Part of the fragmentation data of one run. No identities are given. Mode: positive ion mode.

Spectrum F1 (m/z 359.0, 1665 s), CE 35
strong (>30%): 341.0
medium (5-30%): 187.2 254.0 269.0 270.0 315.1 327.1 342.0
weak (<5%): 186.4 268.1 271.1 280.1 287.0 288.1 296.3 297.3 303.2 311.1 312.8 314.1 322.7 323.3 324.2 331.2 338.8 342.9 349.6 359.0

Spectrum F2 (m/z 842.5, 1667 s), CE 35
strong (>30%): 436.3 798.6 824.6
medium (5-30%): 255.1 272.2 282.2 306.2 320.1 353.2 368.3 371.2 385.3 422.2 454.3 472.4 482.2 508.2 535.4 553.3 571.5 654.6 672.5 780.5 800.7 812.7 825.6
weak (<5%): 435.5 807.7

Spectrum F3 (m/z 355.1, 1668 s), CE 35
strong (>30%): 267.0
medium (5-30%): 284.9
weak (<5%): 268.9 311.1 336.4 337.0 338.2 339.2

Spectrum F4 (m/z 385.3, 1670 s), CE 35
strong (>30%): 175.1 349.2 367.2
medium (5-30%): 157.2 158.2 282.3 290.9 298.1 299.3 323.3 332.4 339.0 341.1 343.8 351.2 357.1 364.9 366.6 368.3 385.1
weak (<5%): 270.5 272.4 288.2 300.2 313.1 327.0 340.3 355.3

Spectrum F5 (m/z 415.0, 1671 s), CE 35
strong (>30%): 327.0
medium (5-30%): 345.0 385.0 396.4 397.1
weak (<5%): 238.1 301.0 320.8 329.0 344.3 355.0 356.0 368.9 370.9 379.3 387.1 395.0 397.9 399.1 405.6 406.4 415.0

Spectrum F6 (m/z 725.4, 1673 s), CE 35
strong (>30%): 255.3 436.3 454.4 597.4 611.1 664.5 681.7 695.6 707.1 707.8 708.6 716.5
medium (5-30%): 254.2 326.1 385.2 426.2 437.2 472.4 571.4 589.0 679.8 681.0 683.8 689.2 690.1 697.1 705.1 705.9

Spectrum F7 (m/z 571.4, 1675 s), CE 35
strong (>30%): 255.1 553.4
medium (5-30%): 175.2 212.2 272.2 351.4 354.2 368.2 385.3 454.4 472.4 525.1 535.4 541.5 552.4 554.5 561.4 562.1
weak (<5%): 208.2 300.2 439.4 457.0 507.3 511.9 534.4 536.4 537.4 549.8

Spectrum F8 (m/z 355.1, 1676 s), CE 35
strong (>30%): 267.0
medium (5-30%): 284.8 337.0
weak (<5%): 268.9 311.2 339.1

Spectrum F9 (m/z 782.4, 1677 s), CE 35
strong (>30%): 395.2 466.4 494.4 565.5 636.4 654.4 764.5
medium (5-30%): 324.2 459.4 493.8 537.3 564.9 588.4 608.5 618.5 685.4 689.3
weak (<5%): 289.4 298.2 306.2 367.1 397.3 412.4 539.3 547.5 690.2 763.3 771.3

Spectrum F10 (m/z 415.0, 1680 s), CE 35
strong (>30%): 327.1
medium (5-30%): 344.7 397.0
weak (<5%): 238.2 301.2 328.7 343.9 357.2 365.0 368.7 374.0 376.5 379.1 384.7 385.4 396.2 398.0 399.1 405.7

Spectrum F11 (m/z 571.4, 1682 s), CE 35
strong (>30%): 255.0 272.1 553.5
medium (5-30%): 175.0 212.1 296.2 351.3 354.3 368.4 385.4 439.7 454.4 535.3 541.5 552.8 554.5 561.3 562.0
weak (<5%): 325.3 379.3 440.5 456.9 472.4 525.4 536.4 540.8 548.9 563.0

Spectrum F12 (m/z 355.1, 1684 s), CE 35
strong (>30%): 267.0
medium (5-30%): 284.9 336.9
weak (<5%): 269.1 311.1 339.1

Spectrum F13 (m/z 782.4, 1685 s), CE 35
strong (>30%): 466.4 494.4 565.5 636.5 654.5 764.5
medium (5-30%): 324.2 388.3 395.2 459.3 537.4 539.3 564.8 588.6 608.5 618.3 685.4 763.4
weak (<5%): 298.2 306.2 353.0 412.3 547.4 557.3 570.3 735.8 746.1 770.2

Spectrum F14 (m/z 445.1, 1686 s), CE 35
strong (>30%): 429.1
medium (5-30%): 341.0 409.2 422.7 423.5 426.8 427.4 435.3
weak (<5%): 201.1 240.9 297.2 331.0 340.3 349.2 358.6 380.2 384.8 386.0 392.9 399.1 401.4 403.9 407.1 414.7 415.3 425.5 430.3 436.2

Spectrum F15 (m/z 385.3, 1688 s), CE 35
strong (>30%): 175.1 349.2 367.2
medium (5-30%): 158.1 288.1 291.1 316.0 323.1 332.1 339.5 341.0 343.8 350.3 366.5 368.1 385.0
weak (<5%): 157.2 241.2 271.2 282.3 291.9 299.4 306.4 325.3 351.4 357.0 365.1 375.7

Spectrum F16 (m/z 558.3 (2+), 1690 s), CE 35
strong (>30%): 263.1 391.8 427.3 549.4 685.4 782.5 853.5
medium (5-30%): 217.2 235.1 289.4 334.2 385.1 413.1 539.4 540.2 540.8 686.5 783.7 827.5 969.5
weak (<5%): 316.0 388.4 427.9 431.2 809.4 854.5 880.5 968.4

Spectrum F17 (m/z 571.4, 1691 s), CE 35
strong (>30%): 255.0 553.4 561.7
medium (5-30%): 175.0 212.0 271.6 272.3 354.3 368.2 385.3 454.3 535.4 541.5 552.8 554.5 562.4
weak (<5%): 282.2 351.4 437.5 439.5 472.3 524.7 525.3 529.2 536.4 537.4 548.5 549.5

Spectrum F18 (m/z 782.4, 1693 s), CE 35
strong (>30%): 395.2 466.3 494.4 565.4 636.5 654.6 764.5
medium (5-30%): 324.3 367.2 459.3 537.0 537.6 547.3 588.5 608.4 618.4 654.0 685.5
weak (<5%): 298.0 388.3 412.3 539.1 564.8 570.6 667.9 689.4 745.9 746.6

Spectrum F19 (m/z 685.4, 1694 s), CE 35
strong (>30%): 298.2 369.3 397.1 440.4 459.4 468.4 511.3 539.3 667.0
medium (5-30%): 227.1 289.3 313.3 351.1 379.2 388.6 422.3 423.3 450.2 493.9 521.4 538.6 557.4 571.1 648.2 649.4 664.5 667.7 676.1

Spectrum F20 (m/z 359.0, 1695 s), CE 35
strong (>30%): 341.1
medium (5-30%): 187.1 254.0 269.1 270.0 288.0 313.1 315.1 327.0 331.2 340.4
weak (<5%): 173.2 268.1 271.1 280.2 286.0 286.9 296.6 298.2 299.1 314.1 316.1 317.9 323.1 339.1 342.2 342.8 358.7

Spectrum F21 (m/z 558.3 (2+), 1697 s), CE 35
strong (>30%): 263.0 391.9 427.3 549.4 685.4 782.6 853.5
medium (5-30%): 217.1 235.2 289.2 334.1 385.2 413.1 431.3 539.4 540.5 783.6 809.4 827.5 854.6
weak (<5%): 343.4 388.4 444.0 489.8 686.5 880.5 968.5 969.4

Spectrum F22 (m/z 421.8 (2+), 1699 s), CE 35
strong (>30%): 412.8
medium (5-30%): 327.7 403.0 472.4 672.5
weak (<5%): 272.2 336.7 353.3 371.1 385.2 404.1 407.1 413.4 571.4

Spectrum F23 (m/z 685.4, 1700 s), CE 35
strong (>30%): 289.3 298.1 369.2 397.3 440.3 459.2 468.3 511.3 539.4 557.4 667.5
medium (5-30%): 227.1 313.1 351.3 379.2 388.4 422.3 423.4 450.4 494.3 503.4 521.4 538.8 588.5 648.7 649.6 655.5 666.8

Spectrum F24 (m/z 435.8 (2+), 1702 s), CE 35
strong (>30%): 743.5
medium (5-30%): 323.0 417.0 418.1 426.4 427.2 472.3 672.5 744.7
weak (<5%): 300.1 320.9 322.3 325.1 341.0 377.1 381.2 391.3 393.9 398.6 399.3 405.4 406.4 415.1 435.9 571.6 673.6 725.7 771.7

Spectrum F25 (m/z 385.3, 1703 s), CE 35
strong (>30%): 175.1 349.2 367.1
medium (5-30%): 271.1 298.2 299.3 316.0 323.4 332.3 339.0 350.1 357.1 368.1 385.0
weak (<5%): 157.0 158.2 264.3 272.2 282.2 291.0 314.7 322.6 325.2 340.4 343.9 355.9 362.1 365.0

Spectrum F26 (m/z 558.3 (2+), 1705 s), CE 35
strong (>30%): 263.1 391.8 427.2 549.4 685.4 782.6 853.5
medium (5-30%): 217.2 235.1 334.1 385.1 413.1 539.3 540.2 541.0 686.6 783.7
weak (<5%): 289.1 343.2 427.9 431.3 809.5 827.6 854.6 880.4 898.5 968.6 969.5

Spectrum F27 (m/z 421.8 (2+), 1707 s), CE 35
strong (>30%): 412.9
medium (5-30%): 327.6 403.0 472.3 672.5
weak (<5%): 171.1 272.2 336.8 353.2 371.0 377.2 385.3 404.0 571.4

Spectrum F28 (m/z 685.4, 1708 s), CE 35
strong (>30%): 289.2 298.1 369.1 397.2 440.2 459.3 468.3 539.4 667.5
medium (5-30%): 227.1 308.1 313.2 351.1 379.2 388.3 422.1 423.2 450.3 494.4 511.4 521.2 538.8 556.9 557.5 639.0 649.4 666.7 675.8

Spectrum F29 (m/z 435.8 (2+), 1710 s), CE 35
strong (>30%): 743.6
medium (5-30%): 322.9 417.0 418.1 426.7 427.4 672.5 673.7 744.6
weak (<5%): 199.2 321.0 349.7 376.0 377.0 384.9 391.1 397.9 399.0 405.2 406.3 415.0 419.1 420.8 425.8 472.5 571.5 725.6 771.6

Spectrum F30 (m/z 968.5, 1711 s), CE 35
strong (>30%): 782.5 853.6
medium (5-30%): 324.2 395.2 459.3 466.4 492.0 494.2 565.3 634.4 636.3 654.3 662.3 680.1 685.4 705.5 707.4 733.3 751.4 764.4 804.5 822.4 950.7 951.6
weak (<5%): 315.3 563.2 581.2 805.3

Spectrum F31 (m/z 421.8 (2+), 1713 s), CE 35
strong (>30%): 412.8
medium (5-30%): 403.1 413.4 472.4 672.5
weak (<5%): 171.0 272.3 327.8 336.7 353.2 371.2 379.9 385.3 402.4 404.0 440.2 571.4

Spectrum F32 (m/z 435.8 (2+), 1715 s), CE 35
strong (>30%): 743.5 744.6
medium (5-30%): 322.9 417.1 418.1 426.8 427.4 672.5 673.5
weak (<5%): 211.0 300.2 324.2 337.1 341.0 389.0 391.0 393.8 399.2 400.1 405.1 412.9 415.5 416.4 426.0 472.4 571.4 725.5 771.6

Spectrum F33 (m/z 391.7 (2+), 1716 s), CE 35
strong (>30%): 343.3 373.0 685.4
medium (5-30%): 129.1 147.1 195.1 296.9 324.3 334.8 350.8 374.0 459.4 565.3 588.4 636.4 637.4 654.5 686.4
weak (<5%): 130.1 289.3 332.0 345.0 346.0 349.8 375.0 494.4 537.4 589.5

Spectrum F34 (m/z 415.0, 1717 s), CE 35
strong (>30%): 327.0
medium (5-30%): 344.7 384.9 396.2 397.1
weak (<5%): 226.1 227.1 238.2 244.2 245.1 280.1 283.4 299.3 301.2 328.6 355.0 356.9 368.7 369.9 370.8 379.2 385.9 392.9 398.0 399.1 405.6 406.5 414.8

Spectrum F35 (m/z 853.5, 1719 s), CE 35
strong (>30%): 565.3 636.4 707.5 835.6
medium (5-30%): 298.3 324.2 395.4 459.5 466.4 494.2 537.4 608.3 685.6 689.4 725.4 782.5 834.5
weak (<5%): 468.4 520.5 547.4 588.3 610.4 618.3 635.7 679.4 723.9 813.1 831.3

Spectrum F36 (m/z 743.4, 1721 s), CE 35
strong (>30%): 255.2 699.5 725.0 725.6
medium (5-30%): 254.1 272.3 320.2 337.1 341.1 355.1 368.4 385.3 409.4 426.1 436.1 454.3 472.4 571.5 664.6 681.6 707.5 708.5 713.5 726.5 733.5
weak (<5%): 391.3 408.5 715.7

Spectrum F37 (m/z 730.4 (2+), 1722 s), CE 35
strong (>30%): 584.4 632.5 645.6 673.9 828.5 876.5 975.6 1046.6 1161.6 1256.7
medium (5-30%): 390.3 396.3 414.3 485.3 519.4 712.5 713.3 721.7 747.4 858.4 877.6 941.6 976.6 1047.7 1070.6 1071.7 1162.7 1238.7

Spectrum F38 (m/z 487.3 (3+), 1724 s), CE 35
strong (>30%): 278.8 390.3 414.8 457.5 471.5 519.4 584.4 674.1 747.4
medium (5-30%): 204.2 292.8 343.2 357.1 397.3 438.7 468.3 469.3 520.4 536.0 585.4 632.5 645.7 665.2 713.4 748.5 828.5 858.5 876.4

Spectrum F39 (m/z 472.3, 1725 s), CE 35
strong (>30%): 255.2 272.2 454.3
medium (5-30%): 140.1 158.1 175.1 212.2 254.3 280.2 301.2 436.3 442.3 453.3 455.2
weak (<5%): 157.1 194.0 230.3 283.1 382.2 383.2 385.4 393.4 425.3 430.2 437.3 443.3 458.2 462.8

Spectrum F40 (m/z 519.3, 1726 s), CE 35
strong (>30%): 501.3
medium (5-30%): 204.1 303.3 390.2 483.3
weak (<5%): 186.1 280.0 281.1 285.2 297.9 355.3 372.2 373.2 502.3

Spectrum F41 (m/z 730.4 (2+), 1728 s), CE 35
strong (>30%): 584.4 632.4 645.6 674.1 876.5 975.6 1046.6 1161.6 1256.7
medium (5-30%): 390.3 396.3 414.3 485.3 519.4 712.5 713.4 721.5 747.6 828.5 858.6 877.6 941.6 976.7 1047.7 1070.6 1162.7 1238.7 1257.8

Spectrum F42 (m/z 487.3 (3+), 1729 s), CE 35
strong (>30%): 278.8 390.3 414.9 457.3 471.3 519.3 584.4 674.1 747.5
medium (5-30%): 204.2 292.7 316.6 343.3 357.3 374.3 397.3 438.8 468.4 469.2 520.4 536.0 632.5 645.7 713.4 748.6 828.4 858.5 876.5

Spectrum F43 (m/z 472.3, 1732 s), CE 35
strong (>30%): 255.2 272.3 454.3
medium (5-30%): 140.1 158.2 175.2 212.1 254.4 280.1 436.2 442.5 453.3 455.4
weak (<5%): 173.2 195.2 210.1 227.1 230.2 301.3 324.2 375.4 382.2 385.3 393.5 425.6 430.3 437.3 462.3

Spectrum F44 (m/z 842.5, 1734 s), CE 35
strong (>30%): 436.2 798.6 824.5
medium (5-30%): 254.1 255.2 272.3 320.2 337.2 385.3 454.3 472.4 482.2 535.2 553.3 571.5 672.6 780.8 806.5 812.7 825.6
weak (<5%): 323.1 353.2 368.3 422.2 440.2 508.3 800.7 807.5

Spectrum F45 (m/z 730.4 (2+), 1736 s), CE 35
strong (>30%): 584.4 632.4 645.6 674.0 713.4 876.6 975.5 1046.7 1161.7 1256.6
medium (5-30%): 390.3 396.3 414.3 485.3 519.4 636.8 712.5 721.6 747.5 828.5 858.5 877.6 941.6 976.7 1047.7 1070.6 1162.7 1257.6

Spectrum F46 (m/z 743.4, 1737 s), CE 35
strong (>30%): 699.5 725.4
medium (5-30%): 255.1 272.1 320.1 337.1 436.2 454.4 472.4 571.4 664.4 681.4 707.5 713.5 726.5 733.6
weak (<5%): 254.1 326.3 341.3 355.3 359.2 368.2 385.3 409.3 426.2 427.3 654.6 708.5

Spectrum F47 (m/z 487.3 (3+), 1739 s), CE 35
strong (>30%): 278.8 390.3 414.7 457.3 471.3 519.3 584.4 674.1 747.5
medium (5-30%): 204.1 292.7 316.8 343.2 357.4 397.3 438.7 468.4 469.3 501.4 520.3 535.9 596.4 632.4 645.6 713.6 748.5 828.5 876.5

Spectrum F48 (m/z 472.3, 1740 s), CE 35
strong (>30%): 255.2 272.2
medium (5-30%): 140.1 158.2 175.2 212.1 254.2 280.2 436.3 442.3 453.4 454.3 455.3
weak (<5%): 157.3 230.2 283.1 301.1 324.3 342.2 368.2 382.2 385.3 393.3 426.4 430.4 437.3 443.5 462.6

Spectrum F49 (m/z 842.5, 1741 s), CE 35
strong (>30%): 436.1 798.6 824.6
medium (5-30%): 254.1 255.2 272.1 282.0 353.0 368.2 385.4 419.3 422.2 440.3 454.3 472.4 508.2 535.3 553.3 571.3 654.5 672.6 780.5 806.5 807.5 812.0 812.8 823.7 825.5

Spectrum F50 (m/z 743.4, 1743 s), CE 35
strong (>30%): 699.5 725.6
medium (5-30%): 255.2 272.2 320.2 337.1 341.3 385.3 436.2 454.3 472.4 571.6 664.4 681.5 707.5 708.5 713.5 724.9 726.5 733.4
weak (<5%): 254.3 319.6 326.3 355.1 368.3 408.1 427.3 654.5

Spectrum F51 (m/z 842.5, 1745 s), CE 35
strong (>30%): 436.1 798.6 824.6
medium (5-30%): 255.2 272.2 320.3 353.2 383.0 385.4 422.1 454.2 472.3 535.2 553.3 571.4 780.5 797.9 806.5 807.6 812.7 823.3 825.7
weak (<5%): 254.1 282.3 306.0 440.4 482.4 672.4

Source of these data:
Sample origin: Homo sapiens
Mass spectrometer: Thermo LTQ XL
This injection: treatment: exercise on treadmill; method: gel loaded with 2ug_Protein; material: sweat; fraction: gel slice S; chromatography: Reversed phase; Easy-Spray PepMap 50µm x 150µm, 100Å, 2µm
Dataset: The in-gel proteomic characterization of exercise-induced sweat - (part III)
